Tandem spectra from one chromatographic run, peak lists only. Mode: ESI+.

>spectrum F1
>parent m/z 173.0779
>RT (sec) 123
(97.066 m/z, 169)
(129.996 m/z, 153)
(148.036 m/z, 318)
(150.968 m/z, 246)
(155.972 m/z, 169)
(161.013 m/z, 367)
(162.031 m/z, 169)
(167.011 m/z, 161)
(170.017 m/z, 193)
(173.078 m/z, 999)

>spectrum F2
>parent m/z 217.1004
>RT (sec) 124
(113.060 m/z, 74)
(126.091 m/z, 89)
(128.047 m/z, 103)
(132.957 m/z, 77)
(144.079 m/z, 999)
(159.079 m/z, 95)
(171.089 m/z, 77)
(173.986 m/z, 151)
(175.078 m/z, 118)
(217.101 m/z, 502)

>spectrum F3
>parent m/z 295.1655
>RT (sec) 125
(120.083 m/z, 54)
(133.074 m/z, 86)
(168.000 m/z, 41)
(192.071 m/z, 49)
(193.137 m/z, 75)
(195.113 m/z, 306)
(251.095 m/z, 59)
(266.904 m/z, 51)
(293.152 m/z, 47)
(295.166 m/z, 999)

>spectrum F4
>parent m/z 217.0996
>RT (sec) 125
(129.106 m/z, 150)
(130.083 m/z, 94)
(144.080 m/z, 393)
(150.968 m/z, 297)
(155.974 m/z, 153)
(170.080 m/z, 156)
(170.161 m/z, 100)
(174.066 m/z, 91)
(204.053 m/z, 109)
(217.101 m/z, 999)

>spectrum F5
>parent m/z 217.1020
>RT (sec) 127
(83.084 m/z, 145)
(133.102 m/z, 154)
(144.083 m/z, 194)
(150.969 m/z, 238)
(173.983 m/z, 475)
(179.085 m/z, 163)
(185.123 m/z, 172)
(193.986 m/z, 132)
(215.095 m/z, 114)
(217.103 m/z, 999)

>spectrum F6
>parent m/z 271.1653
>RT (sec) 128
(116.069 m/z, 189)
(164.078 m/z, 101)
(164.110 m/z, 95)
(178.089 m/z, 95)
(182.080 m/z, 95)
(185.162 m/z, 98)
(217.113 m/z, 113)
(229.207 m/z, 98)
(252.081 m/z, 195)
(271.165 m/z, 999)

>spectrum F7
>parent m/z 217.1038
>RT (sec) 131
(128.034 m/z, 122)
(128.059 m/z, 136)
(150.963 m/z, 155)
(171.085 m/z, 122)
(173.989 m/z, 239)
(176.061 m/z, 122)
(191.997 m/z, 178)
(192.982 m/z, 131)
(193.042 m/z, 122)
(217.108 m/z, 999)

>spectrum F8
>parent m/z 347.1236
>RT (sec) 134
(86.095 m/z, 239)
(195.090 m/z, 336)
(197.069 m/z, 368)
(211.088 m/z, 244)
(215.106 m/z, 258)
(311.102 m/z, 382)
(329.112 m/z, 322)
(330.138 m/z, 276)
(345.212 m/z, 249)
(347.128 m/z, 999)

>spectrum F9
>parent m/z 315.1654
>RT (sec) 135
(114.065 m/z, 673)
(166.063 m/z, 151)
(208.096 m/z, 153)
(210.113 m/z, 158)
(236.091 m/z, 223)
(253.116 m/z, 374)
(278.104 m/z, 213)
(313.143 m/z, 233)
(313.181 m/z, 146)
(315.168 m/z, 999)

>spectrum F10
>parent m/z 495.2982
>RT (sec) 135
(155.118 m/z, 108)
(161.066 m/z, 80)
(225.088 m/z, 134)
(253.089 m/z, 98)
(421.213 m/z, 119)
(452.246 m/z, 85)
(478.282 m/z, 105)
(493.186 m/z, 114)
(493.271 m/z, 105)
(495.295 m/z, 999)

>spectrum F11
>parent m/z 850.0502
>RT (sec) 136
(171.084 m/z, 62)
(337.129 m/z, 71)
(371.160 m/z, 62)
(543.961 m/z, 88)
(563.957 m/z, 80)
(675.990 m/z, 104)
(703.699 m/z, 73)
(808.004 m/z, 999)
(809.018 m/z, 137)
(850.044 m/z, 390)

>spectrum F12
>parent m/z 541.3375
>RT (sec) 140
(151.076 m/z, 61)
(191.071 m/z, 359)
(206.118 m/z, 103)
(377.263 m/z, 79)
(393.290 m/z, 69)
(458.267 m/z, 67)
(459.264 m/z, 76)
(498.494 m/z, 106)
(507.493 m/z, 97)
(541.336 m/z, 999)

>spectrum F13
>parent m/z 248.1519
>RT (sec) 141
(120.070 m/z, 126)
(155.110 m/z, 92)
(210.069 m/z, 82)
(216.068 m/z, 94)
(217.058 m/z, 110)
(224.153 m/z, 87)
(225.093 m/z, 557)
(226.091 m/z, 174)
(229.202 m/z, 344)
(248.154 m/z, 999)

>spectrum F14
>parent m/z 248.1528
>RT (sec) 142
(104.062 m/z, 135)
(112.110 m/z, 100)
(120.054 m/z, 110)
(155.118 m/z, 300)
(211.113 m/z, 104)
(225.092 m/z, 928)
(226.090 m/z, 219)
(229.195 m/z, 169)
(239.118 m/z, 106)
(248.155 m/z, 999)

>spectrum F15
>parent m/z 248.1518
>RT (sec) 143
(97.995 m/z, 60)
(112.111 m/z, 67)
(120.051 m/z, 63)
(147.078 m/z, 55)
(155.115 m/z, 117)
(225.092 m/z, 549)
(226.089 m/z, 112)
(227.093 m/z, 85)
(229.203 m/z, 176)
(248.153 m/z, 999)

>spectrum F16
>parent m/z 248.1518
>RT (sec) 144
(82.948 m/z, 305)
(103.979 m/z, 373)
(155.119 m/z, 716)
(157.068 m/z, 259)
(171.047 m/z, 290)
(191.068 m/z, 259)
(225.088 m/z, 999)
(229.206 m/z, 305)
(234.152 m/z, 297)
(240.146 m/z, 259)

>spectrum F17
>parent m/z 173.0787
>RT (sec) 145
(88.985 m/z, 125)
(121.003 m/z, 101)
(126.129 m/z, 109)
(128.044 m/z, 340)
(130.989 m/z, 98)
(146.059 m/z, 780)
(150.016 m/z, 254)
(150.063 m/z, 98)
(155.971 m/z, 117)
(173.077 m/z, 999)

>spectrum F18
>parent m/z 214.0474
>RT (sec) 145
(133.098 m/z, 89)
(167.950 m/z, 89)
(168.045 m/z, 89)
(173.994 m/z, 133)
(178.125 m/z, 89)
(191.153 m/z, 147)
(195.095 m/z, 110)
(197.998 m/z, 89)
(209.983 m/z, 103)
(214.045 m/z, 999)

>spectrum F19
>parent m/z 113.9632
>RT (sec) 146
(90.947 m/z, 106)
(113.963 m/z, 999)

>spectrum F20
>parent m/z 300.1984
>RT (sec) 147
(102.089 m/z, 196)
(151.101 m/z, 89)
(193.137 m/z, 404)
(202.105 m/z, 137)
(216.122 m/z, 214)
(266.182 m/z, 126)
(283.105 m/z, 94)
(286.809 m/z, 90)
(288.126 m/z, 70)
(300.196 m/z, 999)

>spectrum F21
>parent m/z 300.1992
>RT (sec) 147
(102.093 m/z, 68)
(114.053 m/z, 37)
(123.117 m/z, 84)
(140.142 m/z, 54)
(191.021 m/z, 40)
(193.139 m/z, 480)
(202.108 m/z, 174)
(216.125 m/z, 132)
(237.072 m/z, 45)
(300.199 m/z, 999)

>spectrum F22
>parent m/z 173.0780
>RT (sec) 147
(129.992 m/z, 117)
(132.100 m/z, 95)
(132.957 m/z, 171)
(139.021 m/z, 117)
(149.036 m/z, 91)
(149.939 m/z, 150)
(150.974 m/z, 106)
(155.107 m/z, 124)
(155.974 m/z, 128)
(173.078 m/z, 999)

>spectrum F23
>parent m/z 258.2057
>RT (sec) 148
(84.075 m/z, 49)
(102.053 m/z, 42)
(110.064 m/z, 53)
(130.083 m/z, 42)
(155.972 m/z, 80)
(173.982 m/z, 69)
(179.016 m/z, 44)
(222.187 m/z, 54)
(240.195 m/z, 238)
(258.204 m/z, 999)

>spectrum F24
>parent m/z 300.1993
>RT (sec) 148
(123.117 m/z, 103)
(140.073 m/z, 69)
(145.048 m/z, 77)
(193.137 m/z, 735)
(202.106 m/z, 216)
(206.148 m/z, 86)
(216.118 m/z, 184)
(250.035 m/z, 61)
(266.182 m/z, 62)
(300.198 m/z, 999)

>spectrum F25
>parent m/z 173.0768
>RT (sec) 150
(100.076 m/z, 118)
(109.098 m/z, 92)
(109.920 m/z, 103)
(131.928 m/z, 95)
(133.000 m/z, 95)
(149.003 m/z, 228)
(149.942 m/z, 99)
(150.012 m/z, 95)
(150.053 m/z, 129)
(173.077 m/z, 999)

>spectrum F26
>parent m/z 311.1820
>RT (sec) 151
(105.034 m/z, 75)
(130.064 m/z, 98)
(165.065 m/z, 77)
(167.037 m/z, 83)
(240.116 m/z, 81)
(265.247 m/z, 73)
(293.171 m/z, 79)
(309.126 m/z, 87)
(309.189 m/z, 143)
(311.181 m/z, 999)

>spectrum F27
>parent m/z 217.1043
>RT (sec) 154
(121.065 m/z, 120)
(132.959 m/z, 89)
(155.972 m/z, 188)
(168.983 m/z, 117)
(173.986 m/z, 92)
(177.003 m/z, 85)
(192.982 m/z, 81)
(195.025 m/z, 128)
(208.123 m/z, 145)
(217.104 m/z, 999)

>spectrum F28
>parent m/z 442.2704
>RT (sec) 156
(205.133 m/z, 83)
(206.117 m/z, 364)
(207.122 m/z, 59)
(220.136 m/z, 72)
(223.142 m/z, 40)
(276.206 m/z, 94)
(277.190 m/z, 82)
(294.217 m/z, 63)
(440.224 m/z, 47)
(442.272 m/z, 999)

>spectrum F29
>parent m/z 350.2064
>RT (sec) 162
(123.112 m/z, 192)
(145.049 m/z, 256)
(202.113 m/z, 486)
(216.123 m/z, 480)
(243.152 m/z, 274)
(248.143 m/z, 300)
(250.153 m/z, 572)
(289.213 m/z, 174)
(348.151 m/z, 310)
(350.210 m/z, 999)

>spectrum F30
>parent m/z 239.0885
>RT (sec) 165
(83.974 m/z, 68)
(98.977 m/z, 60)
(127.088 m/z, 84)
(137.099 m/z, 92)
(173.987 m/z, 73)
(178.056 m/z, 76)
(204.135 m/z, 62)
(206.161 m/z, 65)
(224.085 m/z, 57)
(239.087 m/z, 999)

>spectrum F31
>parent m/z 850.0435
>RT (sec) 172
(175.990 m/z, 82)
(245.939 m/z, 80)
(317.145 m/z, 97)
(390.706 m/z, 88)
(655.973 m/z, 111)
(675.985 m/z, 95)
(807.940 m/z, 92)
(808.000 m/z, 999)
(809.010 m/z, 124)
(850.054 m/z, 315)

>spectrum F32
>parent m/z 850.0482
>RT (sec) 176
(114.055 m/z, 54)
(347.140 m/z, 64)
(431.952 m/z, 56)
(543.970 m/z, 56)
(675.972 m/z, 80)
(808.003 m/z, 999)
(809.003 m/z, 147)
(809.997 m/z, 59)
(847.411 m/z, 80)
(850.044 m/z, 143)

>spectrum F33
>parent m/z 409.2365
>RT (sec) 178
(86.097 m/z, 187)
(120.080 m/z, 141)
(129.100 m/z, 212)
(132.104 m/z, 115)
(234.156 m/z, 136)
(322.192 m/z, 102)
(358.208 m/z, 138)
(407.158 m/z, 111)
(407.296 m/z, 152)
(409.236 m/z, 999)

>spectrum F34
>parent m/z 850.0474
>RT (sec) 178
(171.845 m/z, 85)
(245.942 m/z, 86)
(543.958 m/z, 81)
(675.971 m/z, 116)
(716.864 m/z, 70)
(801.406 m/z, 70)
(808.005 m/z, 999)
(809.003 m/z, 267)
(847.631 m/z, 81)
(850.049 m/z, 414)

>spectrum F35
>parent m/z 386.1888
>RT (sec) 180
(182.056 m/z, 140)
(194.048 m/z, 187)
(261.189 m/z, 121)
(269.157 m/z, 103)
(303.043 m/z, 115)
(326.128 m/z, 165)
(334.714 m/z, 112)
(355.143 m/z, 106)
(368.182 m/z, 128)
(386.185 m/z, 999)

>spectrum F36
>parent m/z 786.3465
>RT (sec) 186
(136.074 m/z, 435)
(188.070 m/z, 371)
(191.082 m/z, 325)
(273.121 m/z, 586)
(275.101 m/z, 261)
(306.144 m/z, 651)
(314.148 m/z, 269)
(356.158 m/z, 375)
(583.254 m/z, 261)
(786.336 m/z, 999)

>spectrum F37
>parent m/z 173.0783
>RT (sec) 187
(111.981 m/z, 72)
(113.984 m/z, 66)
(120.024 m/z, 109)
(131.953 m/z, 85)
(132.959 m/z, 66)
(149.939 m/z, 97)
(150.008 m/z, 72)
(151.975 m/z, 66)
(155.974 m/z, 172)
(173.077 m/z, 999)

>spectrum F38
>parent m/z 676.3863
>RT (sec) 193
(173.127 m/z, 171)
(201.120 m/z, 402)
(202.133 m/z, 154)
(213.119 m/z, 206)
(267.107 m/z, 206)
(314.204 m/z, 154)
(345.174 m/z, 161)
(496.244 m/z, 175)
(571.353 m/z, 164)
(676.386 m/z, 999)

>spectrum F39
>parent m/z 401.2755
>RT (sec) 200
(100.112 m/z, 595)
(161.098 m/z, 116)
(213.194 m/z, 565)
(214.201 m/z, 86)
(241.191 m/z, 999)
(242.186 m/z, 86)
(312.227 m/z, 365)
(383.268 m/z, 105)
(399.182 m/z, 99)
(401.275 m/z, 890)

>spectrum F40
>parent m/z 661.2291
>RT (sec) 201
(221.098 m/z, 75)
(249.090 m/z, 83)
(253.087 m/z, 93)
(267.102 m/z, 353)
(271.094 m/z, 75)
(295.096 m/z, 999)
(296.102 m/z, 176)
(313.107 m/z, 571)
(314.106 m/z, 93)
(331.118 m/z, 141)

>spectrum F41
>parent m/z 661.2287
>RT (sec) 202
(221.098 m/z, 116)
(225.094 m/z, 137)
(249.092 m/z, 198)
(267.101 m/z, 530)
(277.085 m/z, 71)
(295.094 m/z, 999)
(296.093 m/z, 85)
(313.105 m/z, 801)
(314.109 m/z, 180)
(331.113 m/z, 96)

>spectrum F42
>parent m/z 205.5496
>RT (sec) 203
(149.100 m/z, 71)
(152.054 m/z, 88)
(171.037 m/z, 180)
(172.049 m/z, 119)
(173.060 m/z, 121)
(180.036 m/z, 157)
(194.042 m/z, 396)
(198.063 m/z, 85)
(203.047 m/z, 999)
(204.043 m/z, 95)

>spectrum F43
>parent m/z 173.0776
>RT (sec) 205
(110.045 m/z, 109)
(130.996 m/z, 103)
(145.074 m/z, 106)
(147.072 m/z, 109)
(150.017 m/z, 83)
(150.962 m/z, 76)
(161.068 m/z, 99)
(167.008 m/z, 89)
(167.949 m/z, 112)
(173.079 m/z, 999)

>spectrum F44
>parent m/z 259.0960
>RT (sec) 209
(78.063 m/z, 56)
(107.048 m/z, 92)
(139.039 m/z, 999)
(140.040 m/z, 70)
(149.062 m/z, 50)
(153.056 m/z, 127)
(190.132 m/z, 60)
(198.108 m/z, 54)
(252.083 m/z, 63)
(259.098 m/z, 913)

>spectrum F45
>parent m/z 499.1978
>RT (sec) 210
(133.066 m/z, 355)
(151.082 m/z, 153)
(187.077 m/z, 156)
(205.085 m/z, 999)
(267.111 m/z, 168)
(329.181 m/z, 160)
(377.145 m/z, 179)
(411.284 m/z, 164)
(442.790 m/z, 168)
(496.262 m/z, 175)

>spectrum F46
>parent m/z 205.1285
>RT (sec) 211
(99.978 m/z, 59)
(158.014 m/z, 94)
(160.058 m/z, 129)
(163.117 m/z, 59)
(164.010 m/z, 84)
(165.113 m/z, 73)
(172.036 m/z, 70)
(183.015 m/z, 97)
(196.022 m/z, 66)
(205.127 m/z, 999)

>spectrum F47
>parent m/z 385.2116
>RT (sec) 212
(121.064 m/z, 77)
(149.059 m/z, 194)
(220.133 m/z, 387)
(221.137 m/z, 47)
(237.160 m/z, 282)
(238.159 m/z, 42)
(365.170 m/z, 33)
(367.200 m/z, 34)
(383.208 m/z, 32)
(385.214 m/z, 999)

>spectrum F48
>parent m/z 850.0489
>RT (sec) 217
(246.920 m/z, 64)
(316.933 m/z, 83)
(405.715 m/z, 63)
(460.745 m/z, 81)
(675.957 m/z, 83)
(688.689 m/z, 70)
(769.801 m/z, 63)
(808.002 m/z, 999)
(809.010 m/z, 199)
(850.049 m/z, 223)

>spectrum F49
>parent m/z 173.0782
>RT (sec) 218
(86.095 m/z, 55)
(90.903 m/z, 121)
(132.956 m/z, 62)
(149.943 m/z, 102)
(152.143 m/z, 106)
(155.029 m/z, 110)
(155.110 m/z, 252)
(161.044 m/z, 106)
(173.079 m/z, 999)

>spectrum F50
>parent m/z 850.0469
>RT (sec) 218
(110.067 m/z, 77)
(202.100 m/z, 66)
(299.924 m/z, 77)
(319.942 m/z, 89)
(376.111 m/z, 68)
(616.405 m/z, 84)
(655.974 m/z, 107)
(807.995 m/z, 999)
(809.008 m/z, 119)
(850.045 m/z, 286)

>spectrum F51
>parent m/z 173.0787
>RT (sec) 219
(102.047 m/z, 76)
(105.024 m/z, 92)
(111.983 m/z, 76)
(122.021 m/z, 71)
(131.932 m/z, 123)
(139.021 m/z, 68)
(144.987 m/z, 73)
(150.010 m/z, 180)
(167.945 m/z, 63)
(173.078 m/z, 999)

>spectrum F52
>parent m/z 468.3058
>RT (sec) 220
(110.071 m/z, 245)
(116.070 m/z, 231)
(156.075 m/z, 240)
(207.991 m/z, 125)
(344.173 m/z, 193)
(373.257 m/z, 101)
(426.659 m/z, 103)
(448.284 m/z, 106)
(466.294 m/z, 204)
(468.307 m/z, 999)

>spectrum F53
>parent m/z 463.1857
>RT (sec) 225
(116.072 m/z, 158)
(217.123 m/z, 175)
(251.180 m/z, 191)
(391.264 m/z, 183)
(399.089 m/z, 154)
(419.179 m/z, 162)
(432.449 m/z, 146)
(461.259 m/z, 229)
(461.298 m/z, 287)
(463.186 m/z, 999)

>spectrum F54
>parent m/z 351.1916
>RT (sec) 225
(121.098 m/z, 48)
(124.076 m/z, 248)
(136.075 m/z, 301)
(137.086 m/z, 56)
(164.069 m/z, 836)
(165.073 m/z, 117)
(182.080 m/z, 999)
(183.085 m/z, 80)
(305.145 m/z, 56)
(349.160 m/z, 54)

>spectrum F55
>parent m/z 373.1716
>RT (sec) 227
(130.069 m/z, 197)
(172.139 m/z, 206)
(187.088 m/z, 170)
(193.084 m/z, 237)
(204.066 m/z, 354)
(227.194 m/z, 170)
(230.155 m/z, 188)
(323.712 m/z, 161)
(371.233 m/z, 681)
(373.169 m/z, 999)

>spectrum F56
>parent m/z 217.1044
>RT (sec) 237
(114.020 m/z, 146)
(132.087 m/z, 109)
(132.962 m/z, 150)
(144.081 m/z, 109)
(144.957 m/z, 109)
(150.965 m/z, 131)
(184.102 m/z, 112)
(186.049 m/z, 101)
(193.976 m/z, 101)
(217.105 m/z, 999)

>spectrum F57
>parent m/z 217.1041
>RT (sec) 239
(125.100 m/z, 182)
(147.989 m/z, 100)
(156.083 m/z, 174)
(159.148 m/z, 143)
(163.116 m/z, 191)
(175.041 m/z, 165)
(175.097 m/z, 100)
(201.110 m/z, 113)
(214.972 m/z, 109)
(217.103 m/z, 999)

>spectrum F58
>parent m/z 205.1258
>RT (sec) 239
(117.071 m/z, 161)
(148.082 m/z, 156)
(164.033 m/z, 197)
(173.035 m/z, 217)
(193.951 m/z, 187)
(194.038 m/z, 172)
(196.116 m/z, 187)
(197.150 m/z, 166)
(203.046 m/z, 177)
(205.127 m/z, 999)

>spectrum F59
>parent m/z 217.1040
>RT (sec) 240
(152.074 m/z, 104)
(155.960 m/z, 78)
(184.035 m/z, 62)
(194.996 m/z, 60)
(195.013 m/z, 65)
(200.133 m/z, 44)
(217.105 m/z, 999)

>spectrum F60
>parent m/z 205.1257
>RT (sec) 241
(87.045 m/z, 76)
(148.042 m/z, 76)
(163.112 m/z, 94)
(164.029 m/z, 164)
(181.026 m/z, 61)
(183.017 m/z, 82)
(187.110 m/z, 155)
(195.099 m/z, 55)
(203.047 m/z, 97)
(205.124 m/z, 999)

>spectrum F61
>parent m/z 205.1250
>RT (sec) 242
(116.986 m/z, 605)
(132.039 m/z, 684)
(144.067 m/z, 526)
(158.977 m/z, 631)
(162.974 m/z, 868)
(163.113 m/z, 999)
(164.029 m/z, 973)
(169.033 m/z, 868)
(169.050 m/z, 526)
(184.035 m/z, 657)

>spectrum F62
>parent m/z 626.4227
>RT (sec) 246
(115.087 m/z, 85)
(185.128 m/z, 103)
(199.181 m/z, 79)
(216.133 m/z, 87)
(227.178 m/z, 99)
(228.175 m/z, 84)
(298.210 m/z, 65)
(513.326 m/z, 91)
(623.039 m/z, 72)
(626.428 m/z, 999)

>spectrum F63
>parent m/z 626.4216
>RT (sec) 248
(115.085 m/z, 120)
(185.128 m/z, 127)
(216.135 m/z, 158)
(227.176 m/z, 347)
(298.214 m/z, 137)
(301.161 m/z, 132)
(605.270 m/z, 144)
(608.422 m/z, 132)
(623.030 m/z, 132)
(626.425 m/z, 999)

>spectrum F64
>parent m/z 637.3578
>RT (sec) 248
(343.166 m/z, 200)
(344.171 m/z, 175)
(452.224 m/z, 116)
(466.236 m/z, 978)
(467.239 m/z, 673)
(468.250 m/z, 195)
(469.252 m/z, 113)
(591.316 m/z, 999)
(592.323 m/z, 354)
(637.356 m/z, 909)

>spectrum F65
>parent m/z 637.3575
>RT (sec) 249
(344.173 m/z, 194)
(394.213 m/z, 144)
(438.208 m/z, 203)
(466.231 m/z, 999)
(467.235 m/z, 725)
(468.248 m/z, 347)
(469.239 m/z, 140)
(591.315 m/z, 997)
(592.320 m/z, 341)
(637.362 m/z, 984)

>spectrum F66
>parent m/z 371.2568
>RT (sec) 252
(93.073 m/z, 268)
(131.083 m/z, 242)
(143.093 m/z, 196)
(159.114 m/z, 302)
(181.082 m/z, 230)
(335.239 m/z, 315)
(353.247 m/z, 914)
(354.251 m/z, 306)
(357.244 m/z, 200)
(371.255 m/z, 999)

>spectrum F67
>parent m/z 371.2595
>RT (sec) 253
(121.100 m/z, 171)
(147.117 m/z, 133)
(154.063 m/z, 113)
(227.081 m/z, 113)
(231.131 m/z, 113)
(264.125 m/z, 116)
(312.155 m/z, 123)
(353.252 m/z, 250)
(355.253 m/z, 137)
(371.258 m/z, 999)

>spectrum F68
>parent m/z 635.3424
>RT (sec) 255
(387.191 m/z, 999)
(464.219 m/z, 559)
(465.223 m/z, 495)
(466.230 m/z, 672)
(468.246 m/z, 259)
(510.264 m/z, 272)
(511.263 m/z, 313)
(589.305 m/z, 500)
(591.318 m/z, 313)
(635.343 m/z, 849)

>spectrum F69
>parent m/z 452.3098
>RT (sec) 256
(144.101 m/z, 69)
(156.079 m/z, 54)
(178.119 m/z, 35)
(223.145 m/z, 37)
(406.306 m/z, 91)
(415.224 m/z, 38)
(433.328 m/z, 35)
(450.198 m/z, 37)
(450.284 m/z, 93)
(452.311 m/z, 999)

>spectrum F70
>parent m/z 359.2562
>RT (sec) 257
(121.069 m/z, 187)
(161.129 m/z, 200)
(187.145 m/z, 195)
(254.212 m/z, 187)
(285.168 m/z, 213)
(299.193 m/z, 174)
(316.129 m/z, 278)
(341.243 m/z, 321)
(357.175 m/z, 195)
(359.259 m/z, 999)

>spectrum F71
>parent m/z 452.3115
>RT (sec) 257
(149.065 m/z, 150)
(156.079 m/z, 255)
(272.219 m/z, 146)
(377.297 m/z, 171)
(406.301 m/z, 211)
(414.310 m/z, 171)
(430.216 m/z, 164)
(450.329 m/z, 142)
(450.703 m/z, 211)
(452.312 m/z, 999)

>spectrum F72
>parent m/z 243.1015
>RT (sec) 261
(107.048 m/z, 164)
(108.050 m/z, 82)
(123.043 m/z, 787)
(133.064 m/z, 668)
(137.043 m/z, 98)
(137.061 m/z, 101)
(148.073 m/z, 122)
(181.122 m/z, 90)
(211.123 m/z, 85)
(243.102 m/z, 999)

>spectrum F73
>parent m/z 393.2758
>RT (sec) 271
(149.022 m/z, 152)
(183.112 m/z, 126)
(193.075 m/z, 142)
(225.118 m/z, 123)
(232.229 m/z, 126)
(288.095 m/z, 123)
(355.263 m/z, 188)
(375.264 m/z, 204)
(377.274 m/z, 129)
(393.273 m/z, 999)

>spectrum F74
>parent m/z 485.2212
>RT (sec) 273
(123.078 m/z, 175)
(171.115 m/z, 186)
(211.152 m/z, 197)
(351.199 m/z, 168)
(351.234 m/z, 295)
(352.227 m/z, 193)
(369.245 m/z, 999)
(370.252 m/z, 529)
(464.286 m/z, 262)
(473.797 m/z, 171)

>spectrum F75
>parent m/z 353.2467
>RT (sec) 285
(157.096 m/z, 175)
(159.114 m/z, 175)
(160.118 m/z, 154)
(161.133 m/z, 183)
(167.085 m/z, 183)
(184.133 m/z, 204)
(199.152 m/z, 171)
(277.160 m/z, 150)
(329.678 m/z, 146)
(353.246 m/z, 999)

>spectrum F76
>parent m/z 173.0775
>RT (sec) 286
(87.043 m/z, 120)
(104.010 m/z, 66)
(109.987 m/z, 158)
(139.020 m/z, 191)
(141.046 m/z, 62)
(149.940 m/z, 112)
(150.016 m/z, 547)
(151.936 m/z, 75)
(155.970 m/z, 108)
(173.077 m/z, 999)

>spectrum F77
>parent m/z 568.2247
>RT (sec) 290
(373.278 m/z, 76)
(393.214 m/z, 195)
(411.221 m/z, 512)
(429.231 m/z, 340)
(430.237 m/z, 110)
(447.241 m/z, 168)
(527.198 m/z, 619)
(528.206 m/z, 161)
(545.210 m/z, 999)
(546.213 m/z, 268)

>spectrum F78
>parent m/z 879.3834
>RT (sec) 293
(120.079 m/z, 212)
(177.053 m/z, 814)
(178.057 m/z, 168)
(291.136 m/z, 227)
(292.137 m/z, 315)
(293.077 m/z, 180)
(325.112 m/z, 195)
(351.085 m/z, 243)
(439.187 m/z, 239)
(879.385 m/z, 999)

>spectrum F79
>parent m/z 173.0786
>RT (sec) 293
(84.958 m/z, 49)
(106.935 m/z, 53)
(131.929 m/z, 116)
(142.949 m/z, 60)
(149.939 m/z, 49)
(155.066 m/z, 112)
(167.006 m/z, 147)
(167.951 m/z, 91)
(173.077 m/z, 999)

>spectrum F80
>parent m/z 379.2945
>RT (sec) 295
(189.166 m/z, 70)
(323.236 m/z, 153)
(327.230 m/z, 158)
(341.245 m/z, 97)
(344.263 m/z, 144)
(345.242 m/z, 148)
(361.291 m/z, 192)
(377.189 m/z, 107)
(377.282 m/z, 176)
(379.297 m/z, 999)

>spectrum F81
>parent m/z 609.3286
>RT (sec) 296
(148.075 m/z, 400)
(149.079 m/z, 110)
(166.087 m/z, 999)
(168.101 m/z, 190)
(217.062 m/z, 372)
(273.158 m/z, 143)
(291.172 m/z, 517)
(293.181 m/z, 131)
(607.313 m/z, 451)
(609.321 m/z, 521)

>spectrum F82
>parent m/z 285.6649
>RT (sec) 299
(206.113 m/z, 271)
(215.120 m/z, 550)
(224.126 m/z, 999)
(233.130 m/z, 290)
(242.138 m/z, 373)
(251.138 m/z, 321)
(260.147 m/z, 280)
(272.156 m/z, 308)
(274.161 m/z, 293)
(283.166 m/z, 152)

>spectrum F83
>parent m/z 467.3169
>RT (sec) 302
(149.133 m/z, 172)
(197.130 m/z, 199)
(201.164 m/z, 216)
(203.183 m/z, 161)
(215.172 m/z, 190)
(269.192 m/z, 237)
(355.255 m/z, 161)
(411.299 m/z, 225)
(447.308 m/z, 207)
(467.314 m/z, 999)

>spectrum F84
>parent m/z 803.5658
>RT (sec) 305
(341.247 m/z, 999)
(342.249 m/z, 217)
(355.263 m/z, 68)
(359.258 m/z, 536)
(360.262 m/z, 108)
(373.274 m/z, 84)
(377.267 m/z, 123)
(412.306 m/z, 150)
(789.551 m/z, 91)
(803.569 m/z, 65)

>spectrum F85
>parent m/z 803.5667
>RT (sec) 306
(341.248 m/z, 999)
(342.250 m/z, 235)
(355.262 m/z, 71)
(359.258 m/z, 588)
(360.262 m/z, 116)
(373.273 m/z, 103)
(377.267 m/z, 159)
(412.306 m/z, 122)
(789.549 m/z, 78)
(803.563 m/z, 95)

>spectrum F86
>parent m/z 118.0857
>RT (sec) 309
(90.903 m/z, 117)
(100.048 m/z, 53)
(105.536 m/z, 121)
(118.084 m/z, 999)

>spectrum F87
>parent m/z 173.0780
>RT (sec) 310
(87.043 m/z, 75)
(122.016 m/z, 114)
(131.925 m/z, 185)
(147.112 m/z, 111)
(149.939 m/z, 111)
(150.972 m/z, 93)
(173.079 m/z, 999)

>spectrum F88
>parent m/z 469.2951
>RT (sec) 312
(355.267 m/z, 160)
(411.213 m/z, 114)
(419.263 m/z, 118)
(429.233 m/z, 251)
(437.273 m/z, 328)
(446.280 m/z, 999)
(446.781 m/z, 348)
(447.241 m/z, 717)
(448.247 m/z, 152)
(465.250 m/z, 175)

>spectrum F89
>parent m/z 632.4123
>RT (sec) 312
(133.103 m/z, 47)
(355.265 m/z, 165)
(410.756 m/z, 50)
(411.220 m/z, 96)
(429.231 m/z, 237)
(430.232 m/z, 103)
(447.243 m/z, 388)
(448.242 m/z, 99)
(465.251 m/z, 92)
(632.412 m/z, 999)

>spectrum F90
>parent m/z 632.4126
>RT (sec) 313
(355.262 m/z, 124)
(373.268 m/z, 181)
(411.221 m/z, 118)
(429.227 m/z, 153)
(446.292 m/z, 93)
(447.241 m/z, 310)
(465.253 m/z, 75)
(467.858 m/z, 72)
(622.910 m/z, 78)
(632.413 m/z, 999)

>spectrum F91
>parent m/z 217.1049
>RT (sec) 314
(139.999 m/z, 80)
(160.013 m/z, 80)
(173.131 m/z, 137)
(186.007 m/z, 108)
(211.018 m/z, 141)
(217.103 m/z, 999)

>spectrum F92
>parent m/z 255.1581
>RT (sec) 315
(124.118 m/z, 95)
(137.099 m/z, 137)
(147.118 m/z, 92)
(151.145 m/z, 153)
(193.158 m/z, 238)
(195.137 m/z, 999)
(196.134 m/z, 128)
(237.119 m/z, 144)
(242.135 m/z, 107)
(255.162 m/z, 535)

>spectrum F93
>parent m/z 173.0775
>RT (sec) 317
(90.903 m/z, 118)
(113.058 m/z, 98)
(115.040 m/z, 138)
(128.983 m/z, 157)
(130.010 m/z, 103)
(149.940 m/z, 202)
(150.015 m/z, 241)
(150.943 m/z, 108)
(155.974 m/z, 148)
(173.079 m/z, 999)

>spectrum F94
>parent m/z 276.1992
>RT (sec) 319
(107.081 m/z, 141)
(119.086 m/z, 151)
(123.114 m/z, 146)
(163.146 m/z, 216)
(181.163 m/z, 241)
(182.161 m/z, 146)
(245.091 m/z, 146)
(259.174 m/z, 999)
(274.218 m/z, 141)
(276.197 m/z, 417)

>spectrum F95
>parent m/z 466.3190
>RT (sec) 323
(123.042 m/z, 165)
(149.046 m/z, 117)
(157.100 m/z, 137)
(277.215 m/z, 122)
(305.208 m/z, 196)
(395.291 m/z, 134)
(413.315 m/z, 242)
(414.298 m/z, 140)
(464.231 m/z, 134)
(466.315 m/z, 999)

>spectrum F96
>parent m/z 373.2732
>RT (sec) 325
(105.068 m/z, 165)
(159.116 m/z, 246)
(161.134 m/z, 213)
(205.124 m/z, 175)
(245.146 m/z, 162)
(338.266 m/z, 171)
(353.240 m/z, 352)
(354.242 m/z, 213)
(355.264 m/z, 999)
(373.270 m/z, 886)

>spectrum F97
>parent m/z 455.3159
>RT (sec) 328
(149.095 m/z, 258)
(159.116 m/z, 325)
(161.133 m/z, 282)
(163.150 m/z, 313)
(175.144 m/z, 234)
(187.148 m/z, 228)
(201.163 m/z, 237)
(437.272 m/z, 219)
(437.312 m/z, 337)
(455.311 m/z, 999)

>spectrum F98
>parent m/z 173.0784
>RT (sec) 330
(90.902 m/z, 156)
(109.100 m/z, 67)
(132.934 m/z, 42)
(132.959 m/z, 120)
(150.019 m/z, 113)
(153.982 m/z, 78)
(173.076 m/z, 999)

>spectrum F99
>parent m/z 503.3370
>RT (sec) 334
(161.134 m/z, 239)
(439.321 m/z, 252)
(449.309 m/z, 256)
(455.305 m/z, 273)
(457.339 m/z, 517)
(467.313 m/z, 999)
(468.316 m/z, 316)
(485.323 m/z, 897)
(501.292 m/z, 239)
(503.331 m/z, 538)

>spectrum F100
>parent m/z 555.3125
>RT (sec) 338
(85.030 m/z, 180)
(130.090 m/z, 133)
(144.100 m/z, 98)
(161.135 m/z, 121)
(189.163 m/z, 128)
(203.118 m/z, 106)
(333.201 m/z, 106)
(552.344 m/z, 128)
(553.343 m/z, 103)
(555.312 m/z, 999)

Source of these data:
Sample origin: Mus musculus
MS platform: maXis
Study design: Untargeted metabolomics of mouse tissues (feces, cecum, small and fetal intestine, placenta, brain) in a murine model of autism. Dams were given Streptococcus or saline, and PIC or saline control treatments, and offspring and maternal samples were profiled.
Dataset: CalTech murine model autism study
Repository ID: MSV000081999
